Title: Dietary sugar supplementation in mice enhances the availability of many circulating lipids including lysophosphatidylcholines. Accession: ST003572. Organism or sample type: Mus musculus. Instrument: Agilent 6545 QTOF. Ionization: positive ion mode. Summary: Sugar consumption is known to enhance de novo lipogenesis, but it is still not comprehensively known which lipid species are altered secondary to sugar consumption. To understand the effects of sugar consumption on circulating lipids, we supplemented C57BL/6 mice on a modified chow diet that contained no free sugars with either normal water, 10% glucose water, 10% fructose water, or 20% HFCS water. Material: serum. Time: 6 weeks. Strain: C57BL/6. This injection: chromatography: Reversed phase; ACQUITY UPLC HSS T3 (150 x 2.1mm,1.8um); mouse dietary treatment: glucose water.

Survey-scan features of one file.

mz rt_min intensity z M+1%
1001.0 24.70 4.1e2 - -
699.6 24.70 3.3e2 - -
213.2 24.70 3.1e2 - -
974.9 24.71 9.4e2 1 71
565.5 24.71 6.2e2 - -
908.9 24.71 5.9e2 1 63
1013.0 24.71 4.2e2 - -
832.8 24.71 3.2e2 - -
750.7 24.71 3.2e2 - -
942.9 24.72 7.1e2 1 73
591.6 24.72 6.0e2 1 49
720.7 24.72 4.9e2 - -
689.6 24.72 4.1e2 - -
502.4 24.72 3.7e2 - -
700.4 24.72 3.2e2 - -
673.6 24.73 1.2e3 1 46
838.8 24.73 8.2e2 1 63
163.1 24.74 9.8e2 - -
847.8 24.74 3.6e2 - -
230.2 24.75 4.4e2 - -
651.6 24.76 1.5e3 1 63
201.2 24.76 1.3e3 - -
273.3 24.76 1.2e3 - -
151.1 24.76 9.4e2 - -
187.1 24.76 5.8e2 - -
663.5 24.76 4.6e2 - -
231.2 24.76 4.1e2 - -
218.2 24.76 3.3e2 - -
247.2 24.77 1.6e3 1 29
193.2 24.77 1.4e3 - -
233.2 24.77 1.4e3 - -
219.2 24.77 1.4e3 - -
165.2 24.77 1.1e3 - -
205.2 24.77 1.1e3 - -
179.2 24.77 1.1e3 - -
235.2 24.77 7.0e2 - -
221.2 24.77 6.7e2 - -
285.3 24.77 6.5e2 - -
299.3 24.77 5.2e2 - -
255.2 24.77 3.9e2 - -
